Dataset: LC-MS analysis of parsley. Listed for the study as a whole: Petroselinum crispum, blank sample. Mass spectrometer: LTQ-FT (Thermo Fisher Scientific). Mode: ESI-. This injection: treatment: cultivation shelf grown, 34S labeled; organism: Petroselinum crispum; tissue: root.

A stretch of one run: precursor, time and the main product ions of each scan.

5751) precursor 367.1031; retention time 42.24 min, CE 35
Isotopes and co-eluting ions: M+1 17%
190.997 100
193.045 5

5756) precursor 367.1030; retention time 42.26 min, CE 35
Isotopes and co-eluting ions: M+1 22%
190.979 100
193.087 5

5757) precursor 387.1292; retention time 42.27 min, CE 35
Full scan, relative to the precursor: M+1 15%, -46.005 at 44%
341.106 100
327.237 5

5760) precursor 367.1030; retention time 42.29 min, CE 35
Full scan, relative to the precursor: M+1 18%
191.026 100
192.959 5

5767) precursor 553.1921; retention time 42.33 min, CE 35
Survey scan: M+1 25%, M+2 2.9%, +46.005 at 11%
358.282 100
357.201 65
536.173 8

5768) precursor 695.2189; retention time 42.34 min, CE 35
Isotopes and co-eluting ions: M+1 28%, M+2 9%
337.192 100
355.206 96
677.271 11
665.131 8
607.299 6
651.274 6

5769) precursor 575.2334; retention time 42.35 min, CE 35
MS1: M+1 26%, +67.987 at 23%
337.199 100
557.337 99
533.250 96
493.382 85
515.408 59
237.249 52
413.230 44
277.008 41
531.212 34
527.359 28
216.953 20
335.138 20
279.187 19
483.224 18
321.205 17
209.047 16
235.102 15
459.211 14
473.316 12
377.185 11
560.273 11
399.298 11

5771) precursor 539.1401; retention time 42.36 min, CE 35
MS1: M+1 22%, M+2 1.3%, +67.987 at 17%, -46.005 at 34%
522.299 100
521.511 75
510.833 64
497.502 62
478.374 54
498.349 46
321.109 45
378.000 42
479.245 40
323.234 34
363.378 34
400.480 31
374.209 30
201.078 27
196.063 26
496.086 26
289.215 24
411.040 23
480.406 22
254.212 20
494.753 19
352.175 17

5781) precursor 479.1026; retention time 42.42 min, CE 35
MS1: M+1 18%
347.216 100
254.120 56
272.200 52
461.298 40
435.213 26
317.125 16
460.290 12
245.953 11
273.237 8
329.253 7
167.166 7
433.357 7
210.112 6
389.178 6
179.048 6
303.263 5
349.337 4
255.146 4
191.086 4

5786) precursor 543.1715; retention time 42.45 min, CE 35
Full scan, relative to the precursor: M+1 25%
235.036 100
379.258 14
191.093 13
397.205 13
217.057 5

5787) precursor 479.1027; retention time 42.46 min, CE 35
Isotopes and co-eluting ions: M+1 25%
347.305 100
435.256 55
272.142 47
254.132 45
461.368 31
317.090 22
460.263 20
246.126 18
433.267 16
179.007 13
255.201 9
329.208 9
210.012 8
349.277 7
417.186 7
303.133 6
272.974 5
167.123 5
443.330 4

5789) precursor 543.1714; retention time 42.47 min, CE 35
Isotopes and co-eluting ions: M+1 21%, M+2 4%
235.059 100
397.204 16
191.085 13
379.210 12
217.154 7
176.037 5

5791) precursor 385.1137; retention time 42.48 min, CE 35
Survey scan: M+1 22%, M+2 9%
267.114 100
249.099 10

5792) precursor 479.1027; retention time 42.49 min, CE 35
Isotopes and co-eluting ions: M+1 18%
435.107 100
272.122 28
347.225 25
254.041 24
460.212 15
433.299 13
461.375 13
317.284 5
178.973 4

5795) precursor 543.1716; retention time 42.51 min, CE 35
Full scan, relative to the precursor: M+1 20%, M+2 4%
235.034 100
379.251 13
397.227 13
191.082 10
217.074 5
176.056 4

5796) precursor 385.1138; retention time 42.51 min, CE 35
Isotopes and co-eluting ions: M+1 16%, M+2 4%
267.114 100
249.062 10

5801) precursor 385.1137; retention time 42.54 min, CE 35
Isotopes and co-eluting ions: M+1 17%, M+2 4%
267.095 100
249.141 8

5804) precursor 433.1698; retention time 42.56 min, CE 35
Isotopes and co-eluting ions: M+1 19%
309.259 100
269.190 83
138.998 80
273.168 49
233.202 41
415.321 31
277.288 21
237.233 21
149.061 18
138.086 16
227.115 15
281.233 13
209.193 12
397.395 12
241.117 11
389.173 10
327.317 9
303.122 9
291.195 9
295.228 8
185.190 7
267.039 7

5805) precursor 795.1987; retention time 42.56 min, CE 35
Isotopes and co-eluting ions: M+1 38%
751.218 100

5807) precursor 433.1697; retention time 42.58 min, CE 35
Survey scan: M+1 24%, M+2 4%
139.000 100
309.135 95
269.086 74
273.211 60
233.123 42
277.298 24
415.070 23
389.176 18
138.049 16
237.114 15
241.176 13
227.248 13
387.300 11
149.036 10
397.277 9
359.291 7
327.243 7
211.158 6
291.278 6
281.145 6
345.199 6
209.157 5

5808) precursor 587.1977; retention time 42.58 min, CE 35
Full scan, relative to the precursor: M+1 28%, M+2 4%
431.252 100
413.223 50
433.191 17
449.270 14
173.133 10
569.289 7

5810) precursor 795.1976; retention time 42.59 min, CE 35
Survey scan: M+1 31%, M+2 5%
751.227 100

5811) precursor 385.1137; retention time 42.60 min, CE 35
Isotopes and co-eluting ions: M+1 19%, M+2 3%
249.088 100
268.085 32
267.090 26
137.007 18
269.097 11
225.117 8
181.202 5
341.254 5

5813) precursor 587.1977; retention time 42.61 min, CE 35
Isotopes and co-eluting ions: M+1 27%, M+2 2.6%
431.199 100
413.205 57
449.307 22
173.084 12
433.166 9
569.250 6

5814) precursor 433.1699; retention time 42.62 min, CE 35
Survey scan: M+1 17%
309.266 100
269.098 86
139.005 72
233.213 58
273.194 50
415.200 44
277.216 30
237.240 21
227.231 17
137.891 16
148.917 15
241.137 14
281.089 12
359.387 11
389.210 11
397.312 10
327.241 10
209.021 8
251.134 8
291.218 8
387.063 7
235.158 6

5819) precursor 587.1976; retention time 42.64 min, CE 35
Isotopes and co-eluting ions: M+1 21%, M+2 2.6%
431.254 100
413.195 58
449.203 20
173.055 11
433.339 4

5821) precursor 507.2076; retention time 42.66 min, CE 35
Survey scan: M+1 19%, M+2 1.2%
461.261 100
489.371 4

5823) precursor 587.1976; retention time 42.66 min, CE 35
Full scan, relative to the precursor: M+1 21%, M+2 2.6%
403.245 100
432.184 88
431.182 56
414.161 49
433.234 38
413.148 32
415.235 19
450.238 18
173.100 18
545.346 15
301.177 14
547.274 10
571.267 9
174.098 9
449.326 9
529.200 8
543.373 7
373.248 7
570.343 6
451.170 6

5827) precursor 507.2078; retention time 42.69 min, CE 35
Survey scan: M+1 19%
461.297 100
489.472 8
447.206 5
331.313 5

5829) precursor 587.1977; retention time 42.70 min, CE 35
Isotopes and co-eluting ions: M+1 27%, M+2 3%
432.173 100
414.188 52
431.194 38
413.188 29
403.183 22
433.246 20
450.233 18
173.005 11
415.193 11
301.066 10
570.246 6
545.365 6
571.391 6
449.169 5
547.312 5
543.339 5
174.084 5

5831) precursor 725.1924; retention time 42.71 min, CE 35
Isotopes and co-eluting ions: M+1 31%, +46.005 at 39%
545.211 100
563.286 17
269.125 12
431.250 4

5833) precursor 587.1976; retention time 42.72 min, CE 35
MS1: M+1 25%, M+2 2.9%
432.207 100
414.198 54
431.186 48
413.194 34
433.286 26
450.333 20
173.038 16
403.289 15
415.258 14
300.943 12
571.303 8
449.218 7
543.193 7
545.341 7
174.132 5
451.236 4

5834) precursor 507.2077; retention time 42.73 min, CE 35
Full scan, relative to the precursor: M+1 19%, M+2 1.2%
461.238 100
489.249 7
447.286 5

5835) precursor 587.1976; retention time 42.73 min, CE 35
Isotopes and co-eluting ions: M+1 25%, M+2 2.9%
431.186 100
413.200 53
432.209 24
449.251 17
414.291 14
173.092 13
450.249 5

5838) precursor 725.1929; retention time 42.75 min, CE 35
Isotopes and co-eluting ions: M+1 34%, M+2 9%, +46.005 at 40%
545.218 100
563.239 16
269.053 11
431.285 4

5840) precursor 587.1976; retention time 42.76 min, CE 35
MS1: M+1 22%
431.192 100
413.230 55
432.188 29
449.257 19
414.310 16
173.017 15
450.262 6

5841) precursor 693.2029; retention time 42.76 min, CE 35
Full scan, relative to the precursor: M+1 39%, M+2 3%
337.203 100
325.176 47
307.181 26
322.166 18
310.291 10
295.142 9
306.128 6
291.123 6
675.271 5

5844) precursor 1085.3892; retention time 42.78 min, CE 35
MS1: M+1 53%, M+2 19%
564.570 100
1067.607 91
923.486 82
726.140 62
905.650 50
1023.491 48
1055.305 26
834.786 22
1026.505 15
337.111 11

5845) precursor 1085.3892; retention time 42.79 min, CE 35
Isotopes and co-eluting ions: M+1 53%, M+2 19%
800.075 100
894.216 56
758.386 46
1009.334 33
1050.573 27
859.391 27
696.029 23
907.209 23
706.732 18
946.710 17
518.619 15
666.207 13
668.400 13
924.651 9

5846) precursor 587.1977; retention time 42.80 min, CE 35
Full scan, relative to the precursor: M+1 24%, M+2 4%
431.175 100
413.189 54
432.289 29
449.230 22
414.219 16
173.015 15
450.321 5

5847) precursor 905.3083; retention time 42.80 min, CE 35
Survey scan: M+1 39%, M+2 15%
743.478 100
887.360 97
861.268 88
567.306 87
487.814 56
773.341 51
519.174 47
341.244 46
818.140 45
451.500 45
824.312 44
761.438 42
338.731 42
815.379 36
475.273 35
764.361 33
729.579 33
566.152 32
470.271 32
819.532 30
523.302 29
857.455 26

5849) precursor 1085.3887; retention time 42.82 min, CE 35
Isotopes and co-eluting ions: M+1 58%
759.611 100
726.407 94
1067.370 80
749.411 73
923.626 51
955.506 30
1055.745 24
563.285 23
905.128 17
962.216 16
671.566 13
1037.166 8

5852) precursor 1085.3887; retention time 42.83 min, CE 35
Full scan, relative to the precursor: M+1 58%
924.309 100
790.495 41
873.498 38
962.344 35
552.152 32
734.154 31
758.391 17
1068.566 16
580.386 15
524.247 8

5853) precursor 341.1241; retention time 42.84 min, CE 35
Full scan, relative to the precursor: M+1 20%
179.097 100
161.062 53
135.021 26
325.024 12
113.018 9
100.949 7
221.132 6
326.046 5
177.091 4
159.070 4

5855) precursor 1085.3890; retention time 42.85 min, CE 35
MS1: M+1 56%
923.291 100
1067.332 65
1055.330 24
726.728 20
1041.106 19
1066.008 8

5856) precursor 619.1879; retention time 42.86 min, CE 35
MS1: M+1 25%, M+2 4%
583.303 100
600.331 89
601.469 44
584.323 27
541.354 20
540.309 19
574.924 10
497.029 9
253.048 9
573.353 8
500.174 6
556.559 5
225.073 4
558.371 4
602.478 4

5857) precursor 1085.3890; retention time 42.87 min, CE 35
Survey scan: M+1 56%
862.538 100
940.255 83
785.156 61
563.309 53
1038.313 48
1065.916 44
726.699 43
535.414 32
508.185 30
368.157 25
776.516 25
996.323 25
1056.205 25
777.210 24
338.034 23
536.185 11
838.533 8

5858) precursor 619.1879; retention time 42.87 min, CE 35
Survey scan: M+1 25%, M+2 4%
584.421 100
601.358 91
602.476 42
541.306 29
585.320 25
583.793 24
253.077 19
540.355 8
254.118 7
303.150 7
542.215 6
439.300 6
271.190 6
576.354 6
501.239 5
340.690 5
296.189 5
490.843 4
573.985 4

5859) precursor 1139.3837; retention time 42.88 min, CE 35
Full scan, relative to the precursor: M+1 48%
977.473 100
1085.788 42
1112.061 34
1121.628 32
1059.531 12

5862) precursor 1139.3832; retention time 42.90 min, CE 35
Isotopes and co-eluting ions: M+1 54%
1104.046 100
639.081 73
500.377 66
1023.555 47
856.101 44
1094.903 36
915.494 34
965.470 17

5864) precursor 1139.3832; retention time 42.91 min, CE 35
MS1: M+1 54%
1026.203 100
1081.967 73
1054.673 56
851.291 52
427.202 46
1122.081 37
964.822 28
433.441 23

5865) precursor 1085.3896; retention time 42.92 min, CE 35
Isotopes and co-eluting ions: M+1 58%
891.231 100
697.386 48
715.144 27
1043.720 17
982.531 17
491.409 16
594.977 12
919.487 11
973.004 11
548.305 9
973.991 9
1025.597 9
925.568 7
795.923 7
1039.484 7
851.389 6
1069.656 6
569.140 6
727.459 5
858.950 5
887.427 4
636.799 4

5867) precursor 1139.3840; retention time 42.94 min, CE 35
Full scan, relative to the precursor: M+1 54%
884.256 100
679.659 99
976.455 35
915.800 26

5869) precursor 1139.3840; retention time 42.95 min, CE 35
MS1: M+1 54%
786.836 100
888.579 70
978.532 57
828.643 30
964.817 29
782.521 24
767.900 23
504.346 20
700.245 18
990.578 16
783.909 11

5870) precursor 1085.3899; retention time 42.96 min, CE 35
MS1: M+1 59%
891.225 100
697.354 25
715.340 12
413.207 10
945.492 10
577.491 10
1026.517 9
364.343 9
728.391 8
553.173 8
677.406 8
1068.943 8
1063.139 6
763.332 6
595.530 6
1006.481 6
729.598 6
477.130 5
605.255 4

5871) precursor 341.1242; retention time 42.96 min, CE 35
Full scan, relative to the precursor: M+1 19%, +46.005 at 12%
179.082 100
135.082 43
161.033 34
325.181 28
113.001 14
101.011 12
326.067 9
143.031 6
221.152 5
177.207 4

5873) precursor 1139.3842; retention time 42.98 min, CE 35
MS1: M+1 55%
1010.788 100
1011.641 85
945.554 82
851.033 75
719.489 40
1122.155 26
915.892 16

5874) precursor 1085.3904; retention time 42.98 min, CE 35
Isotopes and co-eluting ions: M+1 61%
891.187 100
697.188 28
923.198 23
945.122 18
1001.579 17
1043.556 15
1006.240 14
671.232 10
553.055 10
637.464 9
1020.988 7
571.379 7
1024.959 7
925.012 7
1027.302 6
775.853 6
848.150 5
1057.191 4

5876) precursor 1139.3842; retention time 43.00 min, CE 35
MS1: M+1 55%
1040.889 100
979.032 48
1117.086 24
1023.854 23
1123.633 19
737.659 14
703.436 6

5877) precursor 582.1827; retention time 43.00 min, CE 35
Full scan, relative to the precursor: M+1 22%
564.253 100
546.085 67
420.190 66
509.977 63
488.062 61
383.448 50
287.926 41
232.996 38
410.949 37
439.379 36
378.055 29
561.852 23
424.208 22
215.895 21
296.146 19
419.088 19
489.160 18
496.555 18
356.375 18
411.791 17
507.160 9

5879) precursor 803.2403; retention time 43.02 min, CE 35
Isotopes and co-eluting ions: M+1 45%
607.203 100
413.162 77
389.119 14
341.245 9
431.205 8

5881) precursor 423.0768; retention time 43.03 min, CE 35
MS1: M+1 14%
242.999 100

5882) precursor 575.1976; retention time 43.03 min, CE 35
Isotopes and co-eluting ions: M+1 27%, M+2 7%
531.285 100
449.340 30
557.454 15
446.438 9
515.030 9
539.213 7
389.350 7
337.168 6
560.589 6
513.147 5
413.341 5
